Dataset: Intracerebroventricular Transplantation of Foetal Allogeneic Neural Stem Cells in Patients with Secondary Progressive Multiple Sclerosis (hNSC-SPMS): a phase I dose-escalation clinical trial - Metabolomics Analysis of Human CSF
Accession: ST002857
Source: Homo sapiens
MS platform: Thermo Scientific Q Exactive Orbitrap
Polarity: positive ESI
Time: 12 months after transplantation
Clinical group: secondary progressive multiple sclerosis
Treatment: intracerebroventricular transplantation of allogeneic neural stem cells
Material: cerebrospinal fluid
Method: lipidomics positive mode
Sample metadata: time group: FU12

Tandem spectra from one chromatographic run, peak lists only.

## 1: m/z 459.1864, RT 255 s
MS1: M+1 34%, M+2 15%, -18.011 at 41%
strong (>30%): 71.978 121.874 264.870 361.150 376.828 399.167

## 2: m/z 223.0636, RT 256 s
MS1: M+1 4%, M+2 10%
strong (>30%): 223.064
medium (5-30%): 97.862 99.862 109.876

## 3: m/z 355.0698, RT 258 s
strong (>30%): 91.058 285.009
medium (5-30%): 55.015 77.991 212.000 325.723 355.068

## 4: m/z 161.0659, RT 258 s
strong (>30%): 56.105 56.425 60.112 60.515 61.226 65.573 118.968 140.239

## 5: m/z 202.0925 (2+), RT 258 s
strong (>30%): 160.045 178.056
medium (5-30%): 119.019 136.046 142.035
weak (<5%): 55.386 55.389 62.745 77.842 79.097 87.189 91.520 137.030 179.052 208.946

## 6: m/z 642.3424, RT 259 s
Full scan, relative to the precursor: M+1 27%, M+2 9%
strong (>30%): 62.971 156.811 235.134 392.161

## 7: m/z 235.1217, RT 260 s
strong (>30%): 50.661 66.737 69.264 76.079 118.123 128.830
medium (5-30%): 57.220

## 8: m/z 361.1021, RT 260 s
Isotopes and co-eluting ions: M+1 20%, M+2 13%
strong (>30%): 76.003 277.009 295.979
medium (5-30%): 63.926

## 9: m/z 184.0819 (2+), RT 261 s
strong (>30%): 119.019 137.029 142.035
medium (5-30%): 101.009 101.116 155.143 160.046 161.041 161.066 179.077
weak (<5%): 50.024 50.666 55.526 59.491 61.907 63.041 68.230 86.049 86.097 87.106 87.620 141.983

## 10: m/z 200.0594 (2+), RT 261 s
strong (>30%): 98.976 116.986 134.997 153.007 176.983
medium (5-30%): 53.691 56.556 60.365 62.861 74.705 77.091 84.096 85.309 98.097 107.661 114.983 116.107 121.409 132.993 153.967 205.887

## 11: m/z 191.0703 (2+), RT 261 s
strong (>30%): 135.080 149.023
medium (5-30%): 167.055
weak (<5%): 51.294 57.035 61.367 63.735 65.241 71.221 107.050 117.259 203.045 210.326

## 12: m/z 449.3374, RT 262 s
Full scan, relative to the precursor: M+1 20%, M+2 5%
strong (>30%): 59.061 62.907 132.987 162.039

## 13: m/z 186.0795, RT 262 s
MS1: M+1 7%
strong (>30%): 121.016 139.027 144.032
medium (5-30%): 152.812 162.043 176.210

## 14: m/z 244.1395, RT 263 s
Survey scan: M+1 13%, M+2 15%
strong (>30%): 119.019 137.030 142.035 160.046 161.066 179.076
medium (5-30%): 101.009 161.042 179.052 184.082
weak (<5%): 143.056 221.123

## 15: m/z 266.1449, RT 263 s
strong (>30%): 139.028 140.004 164.015 182.026 182.052 227.043
medium (5-30%): 50.999 57.072

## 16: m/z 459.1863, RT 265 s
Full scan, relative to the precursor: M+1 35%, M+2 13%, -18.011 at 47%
strong (>30%): 80.063 286.881 341.949 361.148 399.165 417.173

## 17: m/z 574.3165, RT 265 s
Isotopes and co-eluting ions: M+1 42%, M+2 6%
strong (>30%): 55.988 61.082 255.979 258.767 280.947 331.370 525.374

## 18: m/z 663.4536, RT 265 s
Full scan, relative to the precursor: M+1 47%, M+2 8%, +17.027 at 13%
strong (>30%): 57.056 59.888 91.917 118.077 121.065 164.861 310.245

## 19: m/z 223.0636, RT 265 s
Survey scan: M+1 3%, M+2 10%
strong (>30%): 223.064
medium (5-30%): 69.086 89.132 102.737 152.350 207.033

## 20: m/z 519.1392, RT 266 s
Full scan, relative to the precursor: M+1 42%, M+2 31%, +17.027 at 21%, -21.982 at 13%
strong (>30%): 54.078 91.058 93.917 119.100 142.081 299.064 345.102 419.139

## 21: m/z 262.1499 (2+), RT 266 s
strong (>30%): 160.045 178.056
medium (5-30%): 142.035
weak (<5%): 54.890 60.481 72.251 74.653 79.316 83.974 84.106 88.211 101.181 112.252 119.019 143.576 178.091 188.977 234.277

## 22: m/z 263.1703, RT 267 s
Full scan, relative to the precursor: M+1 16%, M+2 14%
strong (>30%): 119.019 137.030 161.066 179.076
medium (5-30%): 101.009 132.139 160.045 161.042 179.051
weak (<5%): 118.862 119.961 142.035 143.055 185.022 203.112 221.123 257.039

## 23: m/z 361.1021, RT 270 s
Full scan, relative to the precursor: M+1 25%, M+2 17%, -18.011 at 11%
strong (>30%): 178.063 277.009
medium (5-30%): 62.044 248.947

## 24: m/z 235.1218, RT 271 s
strong (>30%): 57.543 64.247 77.687 80.843 118.123 155.666 156.221 164.249 172.378

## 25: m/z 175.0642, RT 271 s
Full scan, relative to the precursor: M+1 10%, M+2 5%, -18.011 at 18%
strong (>30%): 62.957 63.897 82.066 142.812

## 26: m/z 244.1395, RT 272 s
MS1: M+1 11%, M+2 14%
strong (>30%): 119.019 137.030 142.035 160.045 161.066 179.076
medium (5-30%): 101.009 161.041 184.082
weak (<5%): 179.052 200.846 203.111

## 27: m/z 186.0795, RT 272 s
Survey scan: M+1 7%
strong (>30%): 92.155 121.017 139.027
medium (5-30%): 73.609 74.583 122.737 157.156

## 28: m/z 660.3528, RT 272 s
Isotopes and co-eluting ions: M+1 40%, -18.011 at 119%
strong (>30%): 62.883 65.861 74.806 79.102 82.822 91.378 114.231 188.699 212.357 306.400 355.731

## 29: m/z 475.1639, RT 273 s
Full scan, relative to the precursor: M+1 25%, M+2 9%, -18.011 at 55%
strong (>30%): 139.914 409.658 415.142

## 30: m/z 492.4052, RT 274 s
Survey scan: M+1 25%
strong (>30%): 96.028 102.128 129.842 161.979 188.083 327.960 404.079 439.391
